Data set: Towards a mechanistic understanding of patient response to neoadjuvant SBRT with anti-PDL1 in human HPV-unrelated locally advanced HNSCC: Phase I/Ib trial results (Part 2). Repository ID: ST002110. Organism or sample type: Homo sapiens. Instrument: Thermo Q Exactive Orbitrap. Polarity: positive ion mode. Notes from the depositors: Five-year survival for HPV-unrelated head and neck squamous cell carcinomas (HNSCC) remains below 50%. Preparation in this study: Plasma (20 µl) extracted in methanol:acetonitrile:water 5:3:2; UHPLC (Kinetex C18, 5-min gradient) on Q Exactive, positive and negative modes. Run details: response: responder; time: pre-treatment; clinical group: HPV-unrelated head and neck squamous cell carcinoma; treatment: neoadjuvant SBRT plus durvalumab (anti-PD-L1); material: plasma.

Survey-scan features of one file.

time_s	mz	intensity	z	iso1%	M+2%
11	140.986	2.2e6	-	-	-
29	131.534	5.8e5	-	-	-
34	190.979	2.1e6	-	-	-
34	192.976	1.3e6	-	-	-
34	149.953	1.1e6	-	-	-
34	194.975	8.2e5	-	-	-
34	151.950	5.6e5	-	-	-
34	124.040	5.2e5	-	-	-
34	153.948	4.0e5	-	-	-
34	74.032	7.7e5	-	-	-
34	286.941	6.1e5	-	-	-
35	185.023	1.3e6	-	-	-
35	274.914	5.2e5	-	-	-
35	213.018	4.5e5	-	-	-
35	181.028	4.4e5	-	-	-
35	410.951	4.2e5	-	-	-
35	369.924	2.1e6	1	19	15
35	223.988	1.3e6	1	22	-
35	111.009	1.0e6	-	-	-
35	353.946	7.0e5	-	-	-
35	328.897	5.2e5	-	-	-
35	442.878	4.6e5	-	-	-
35	91.542	7.4e5	-	-	-
36	241.999	2.2e6	1	21	27
36	169.046	1.1e6	-	-	-
36	141.006	9.9e5	1	15	44
36	71.029	9.6e5	-	-	-
36	146.030	8.4e5	1	15	19
36	234.961	7.2e5	-	-	-
36	458.855	6.8e5	1	24	16
36	182.033	6.0e5	-	-	-
36	270.964	6.0e5	-	-	-
36	165.051	5.4e5	-	-	-
36	245.915	4.9e5	-	-	-
36	315.941	4.3e5	-	-	-
36	156.984	4.2e5	-	-	-
36	247.948	4.0e5	-	-	-
36	151.035	5.7e7	1	3	14
36	82.537	4.7e7	1	1	-
36	123.040	3.7e7	1	3	13
36	128.019	1.5e7	1	3	14
36	239.966	9.7e6	1	10	13
36	110.009	9.0e6	1	3	11
36	152.036	6.8e6	1	9	5
36	83.536	6.7e6	-	-	-
36	100.024	6.6e6	1	2	14
36	280.993	6.6e6	1	14	14
36	83.037	5.5e6	-	-	-
36	124.041	4.4e6	1	5	5
36	164.067	4.1e6	1	4	15
36	265.015	4.0e6	1	27	25
36	82.014	3.8e6	1	13	14
36	257.977	3.6e6	1	12	17
36	94.547	3.3e6	-	-	-
36	141.051	3.2e6	1	4	15
36	83.039	2.7e6	-	-	-
36	192.062	2.4e6	1	10	13
36	216.950	1.9e6	1	15	15
36	129.020	1.6e6	1	8	-
36	114.558	1.5e6	-	-	-
36	74.531	1.4e6	-	-	-
36	95.545	9.3e5	-	-	-
36	118.035	9.1e5	-	-	-
36	101.025	8.3e5	-	-	-
36	198.940	7.2e5	-	-	-
36	162.007	6.2e5	-	-	-
36	147.516	4.1e5	-	-	-
36	218.983	4.1e5	-	-	-
36	165.067	4.0e5	-	-	-
36	167.013	7.9e7	1	5	1
36	94.045	7.4e7	1	1	-
36	125.986	7.3e7	1	3	-
36	143.997	2.4e7	1	3	1
36	73.532	1.1e7	-	-	-
36	95.044	1.1e7	-	-	-
36	94.545	7.7e6	-	-	-
36	84.960	6.6e6	-	-	-
36	208.039	4.2e6	-	-	-
36	102.970	3.6e6	-	-	-
36	120.981	2.0e6	-	-	-
36	129.979	1.4e6	-	-	-
36	171.005	1.4e6	-	-	-
36	74.032	1.2e6	-	-	-
36	133.097	1.0e6	-	-	-
36	74.033	6.8e5	-	-	-
36	116.070	6.2e5	-	-	-
36	344.875	5.9e5	-	-	-
36	140.002	5.2e5	-	-	-
36	147.990	4.8e5	-	-	-
36	180.044	4.5e5	-	-	-
36	168.010	4.5e5	-	-	-
36	186.044	3.9e5	-	-	-
37	102.034	2.1e8	1	0	2
37	90.526	1.3e8	1	0	2
37	81.520	8.2e7	-	-	-
37	122.547	3.5e7	-	-	-
37	70.013	2.3e7	-	-	-
37	97.991	2.1e7	1	2	1
37	139.018	1.7e7	1	3	-
37	102.535	1.7e7	-	-	-
37	255.944	1.6e7	1	4	2
37	91.027	8.2e6	-	-	-
37	147.113	6.6e6	1	5	-
37	296.970	5.6e6	1	8	-
37	82.022	4.8e6	-	-	-
37	116.002	3.8e6	-	-	-
37	232.928	3.3e6	-	-	-
37	214.917	3.1e6	1	3	-
37	102.532	2.8e6	-	-	-
37	130.086	2.4e6	1	7	-
37	273.954	1.7e6	1	7	-
37	385.901	1.6e6	-	-	-
37	83.517	1.6e6	-	-	-
37	334.914	1.4e6	1	15	-
37	103.032	1.3e6	-	-	-
37	91.024	1.1e6	-	-	-
37	266.927	1.0e6	-	-	-
37	307.953	9.4e5	-	-	-
37	91.524	8.7e5	-	-	-
37	109.042	7.7e5	-	-	-
37	82.019	6.7e5	-	-	-
37	250.938	6.6e5	-	-	-
37	464.872	6.4e5	-	-	-
37	104.523	6.3e5	-	-	-
37	97.534	5.5e5	-	-	-
37	124.544	5.2e5	-	-	-
37	259.937	4.9e5	-	-	-
37	396.885	4.8e5	-	-	-
37	320.922	4.7e5	-	-	-
37	377.913	4.1e5	-	-	-
37	79.018	1.9e7	-	-	-
37	282.904	3.2e6	-	-	-
37	350.892	2.9e6	-	-	-
37	88.023	2.6e6	-	-	-
37	418.879	2.0e6	1	10	-
37	323.931	1.1e6	-	-	-
37	402.902	9.8e5	-	-	-
37	412.862	8.9e5	-	-	-
37	480.849	8.8e5	-	-	-
37	70.514	7.7e5	-	-	-
37	79.519	6.8e5	-	-	-
37	548.837	6.4e5	-	-	-
37	470.889	6.2e5	-	-	-
37	140.068	5.7e5	-	-	-
37	532.859	4.9e5	-	-	-
37	72.009	4.2e5	-	-	-
37	111.039	1.4e7	-	-	-
37	99.531	1.2e7	-	-	-
37	220.934	1.1e7	1	4	-
37	193.974	3.1e6	1	6	-
37	152.947	3.0e6	-	-	-
37	272.944	1.7e6	1	13	14
37	486.866	1.4e6	-	-	-
37	111.541	1.1e6	-	-	-
37	622.841	1.0e6	-	-	-
37	554.853	1.0e6	-	-	-
37	204.957	1.0e6	-	-	-
37	170.958	8.4e5	-	-	-
37	690.828	6.6e5	-	-	-
37	502.840	4.9e5	-	-	-
37	758.815	4.9e5	-	-	-
37	366.866	4.7e5	-	-	-
37	638.815	4.6e5	-	-	-
37	434.853	4.6e5	-	-	-
37	570.828	4.4e5	-	-	-
37	288.921	1.2e7	1	5	1
37	356.909	4.5e6	-	-	-
37	304.895	4.5e6	1	4	7
37	424.896	4.2e6	1	7	-
37	156.077	3.1e6	1	6	-
37	492.883	2.5e6	1	7	-
37	372.883	2.0e6	-	-	-
37	440.870	2.0e6	-	-	-
37	560.871	1.9e6	-	-	-
37	628.858	1.5e6	1	13	-
37	185.115	1.5e6	1	11	-
37	508.857	1.4e6	-	-	-
37	576.845	1.3e6	1	8	-
37	696.845	1.2e6	-	-	-
37	644.832	1.0e6	1	20	12
37	764.833	9.3e5	-	-	-
37	340.931	9.1e5	1	19	-
37	712.819	8.4e5	-	-	-
37	236.908	7.7e5	-	-	-
37	408.919	7.5e5	-	-	-
37	320.869	7.5e5	-	-	-
37	780.807	6.9e5	-	-	-
37	832.820	6.1e5	-	-	-
37	301.141	5.5e5	1	19	-
37	170.092	5.5e5	-	-	-
37	456.844	4.9e5	-	-	-
37	476.906	4.7e5	-	-	-
37	848.794	4.5e5	-	-	-
37	261.961	4.3e5	-	-	-
37	592.819	4.1e5	-	-	-
38	169.095	6.4e5	-	-	-
38	177.061	4.5e5	-	-	-
38	327.051	4.4e5	-	-	-
38	566.888	4.1e6	1	10	-
38	634.875	2.8e6	1	10	-
38	702.863	2.2e6	-	-	-
38	175.119	1.9e6	1	8	-
38	786.824	1.7e6	-	-	-
38	770.850	1.4e6	-	-	-
38	854.811	1.3e6	-	-	-
38	191.076	1.2e6	1	9	-
38	802.798	1.2e6	-	-	-
38	838.838	9.8e5	-	-	-
38	189.160	8.7e5	-	-	-
38	922.799	7.1e5	-	-	-
38	938.773	5.5e5	-	-	-
38	178.059	5.3e5	-	-	-
38	135.003	4.9e5	-	-	-
38	906.825	4.9e5	-	-	-
38	226.951	7.0e7	1	3	1
38	90.977	4.5e7	1	1	-
38	242.925	4.4e7	1	3	7
38	158.964	2.1e7	1	2	1
38	362.926	1.2e7	1	6	2
38	378.900	1.1e7	1	5	6
38	258.899	1.1e7	1	3	14
38	430.913	1.0e7	1	7	2
38	446.887	9.5e6	1	6	6
38	122.924	8.9e6	-	-	-
38	106.950	7.1e6	-	-	-
38	310.912	7.0e6	1	4	6
38	174.938	6.2e6	-	-	-
38	294.939	6.1e6	1	4	-
38	498.900	6.1e6	1	9	-
38	514.874	5.7e6	1	9	8
38	582.862	4.4e6	1	10	7
38	394.874	4.4e6	-	-	-
38	462.861	4.0e6	-	-	-
38	650.849	3.2e6	1	12	-
38	718.837	2.8e6	1	10	-
38	326.886	2.7e6	-	-	-
38	530.848	2.6e6	-	-	-
38	190.912	2.2e6	-	-	-
38	598.836	2.0e6	1	9	13
38	274.873	1.8e6	-	-	-
38	666.823	1.8e6	1	16	-
38	734.810	1.6e6	1	19	16
38	124.923	1.1e6	-	-	-
38	870.785	9.5e5	-	-	-
38	478.835	9.0e5	-	-	-
38	410.847	8.9e5	-	-	-
38	161.128	7.6e5	-	-	-
38	614.812	6.9e5	-	-	-
38	200.040	6.7e5	-	-	-
38	396.871	6.7e5	-	-	-
38	692.832	6.6e5	-	-	-
38	682.799	5.9e5	-	-	-
38	464.858	5.8e5	-	-	-
38	750.786	5.6e5	-	-	-
38	776.794	5.4e5	-	-	-
38	818.774	5.2e5	-	-	-
38	760.820	5.0e5	-	-	-
38	132.003	4.9e5	-	-	-
38	108.949	4.7e5	-	-	-
38	342.860	4.7e5	-	-	-
38	176.936	4.2e5	-	-	-
38	328.884	4.2e5	-	-	-
38	532.846	4.0e5	-	-	-
38	276.871	3.9e5	-	-	-
39	368.871	2.9e6	-	-	-
39	352.897	2.7e6	-	-	-
39	436.858	2.7e6	-	-	-
39	384.845	1.2e6	-	-	-
39	640.820	9.0e5	-	-	-
39	624.846	7.5e5	-	-	-
39	708.807	6.6e5	-	-	-
39	216.923	1.4e7	-	-	-
39	232.896	1.2e7	-	-	-
39	218.920	4.6e6	-	-	-
39	234.894	4.4e6	-	-	-
39	206.894	2.1e6	-	-	-
39	224.865	1.4e6	-	-	-
39	208.891	1.3e6	-	-	-
39	134.019	1.1e6	-	-	-
39	148.935	1.0e6	-	-	-
39	150.014	5.1e5	-	-	-
39	104.107	4.3e7	1	5	-
39	90.055	1.7e7	1	3	-
39	80.948	1.6e7	-	-	-
39	96.922	1.1e7	-	-	-
39	112.896	6.0e6	-	-	-
39	191.040	5.8e6	1	4	-
39	82.945	5.5e6	-	-	-
39	169.058	4.9e6	1	4	-
39	98.919	3.1e6	-	-	-
39	207.014	2.0e6	-	-	-
39	114.893	1.9e6	-	-	-
39	140.068	1.6e6	-	-	-
39	156.042	1.2e6	-	-	-
39	164.930	1.1e6	-	-	-
39	169.986	7.4e5	-	-	-
39	248.998	6.9e5	-	-	-
39	151.048	6.0e5	-	-	-
39	106.050	5.8e5	-	-	-
39	148.004	5.4e5	-	-	-
39	264.972	4.7e5	-	-	-
39	177.025	4.2e5	-	-	-
40	162.112	1.7e8	1	8	-
40	203.052	4.0e7	1	6	1
40	219.026	1.1e7	1	6	6
40	147.076	1.0e7	1	6	-
40	130.050	6.5e6	1	5	-
40	383.115	3.9e6	-	-	-
40	272.794	2.1e6	-	-	-
40	138.906	2.0e6	-	-	-
40	318.969	1.9e6	-	-	-
40	256.820	1.9e6	-	-	-
40	120.065	1.8e6	-	-	-
40	196.865	1.7e6	-	-	-
40	254.823	1.6e6	-	-	-
40	198.862	1.6e6	-	-	-
40	136.048	1.6e6	-	-	-
40	270.797	1.4e6	-	-	-
40	214.836	1.4e6	-	-	-
40	320.966	1.4e6	-	-	-
40	148.060	1.4e6	-	-	-
40	212.839	1.3e6	-	-	-
40	140.903	1.2e6	-	-	-
40	185.032	1.2e6	-	-	-
40	288.768	9.1e5	-	-	-
40	142.948	8.4e5	-	-	-
40	164.029	7.9e5	-	-	-
40	180.904	7.2e5	-	-	-
40	176.103	6.7e5	-	-	-
40	154.880	6.6e5	-	-	-
40	84.044	6.2e5	-	-	-
40	198.085	5.9e5	-	-	-
40	170.854	5.8e5	-	-	-
40	200.859	5.1e5	-	-	-
40	163.110	4.9e5	-	-	-
40	156.877	4.3e5	-	-	-
40	230.810	3.9e5	-	-	-
40	114.066	2.4e7	1	4	-
40	76.076	7.0e6	-	-	-
40	193.155	5.3e6	-	-	-
40	261.011	2.3e6	-	-	-
40	227.125	2.0e6	-	-	-
40	244.079	1.5e6	-	-	-
40	231.145	8.3e5	-	-	-
40	263.007	6.6e5	-	-	-
40	126.022	5.5e5	-	-	-
40	337.061	1.6e7	1	10	2
40	129.066	8.0e6	1	5	-
40	353.035	7.9e6	1	10	5
40	146.117	5.4e6	1	6	-
40	359.043	4.6e6	1	12	-
40	375.017	3.2e6	-	-	-
40	80.049	3.0e6	1	6	-
40	74.096	1.6e6	-	-	-
40	673.115	1.3e6	-	-	-
40	235.165	1.3e6	-	-	-
40	417.002	1.3e6	-	-	-
40	689.090	8.8e5	-	-	-
40	517.124	8.6e5	-	-	-
40	369.009	7.8e5	-	-	-
40	198.097	7.2e5	-	-	-
40	390.990	6.0e5	-	-	-
40	257.073	5.9e5	-	-	-
40	276.119	4.2e5	-	-	-
41	205.118	3.9e6	1	8	-
41	651.134	2.6e6	1	21	-
41	667.108	1.8e6	-	-	-
41	102.054	1.7e6	-	-	-
41	122.027	1.3e6	-	-	-
41	121.072	1.1e6	-	-	-
41	239.063	9.7e5	-	-	-
41	943.225	5.6e5	1	42	-
41	315.079	2.6e8	1	11	2
41	116.070	7.7e7	1	5	-
41	144.102	5.6e7	1	7	-
41	331.053	4.8e7	1	10	6
41	249.108	9.2e6	1	10	-
41	629.152	8.7e6	1	23	5
41	217.082	4.4e6	1	11	-
41	70.065	4.0e6	-	-	-
41	607.170	3.6e6	1	26	6
41	645.126	3.2e6	1	19	11
41	102.066	8.7e5	-	-	-
41	623.142	8.1e5	1	30	-
41	88.039	6.0e5	-	-	-
41	134.117	5.9e5	-	-	-
41	88.112	5.5e5	-	-	-
41	139.050	4.0e5	-	-	-
41	293.097	7.4e8	1	11	2
41	118.086	1.5e8	1	6	7
41	132.102	1.3e8	1	6	-
41	204.123	6.3e7	1	9	1
41	86.096	3.6e7	1	5	-
41	72.081	3.4e7	1	5	-
41	166.086	2.0e7	1	10	-
41	169.035	1.4e7	1	5	-
41	182.081	1.3e7	1	7	-
41	160.060	1.1e7	1	7	2
41	150.058	7.4e6	1	7	-
41	229.154	7.4e6	1	12	-
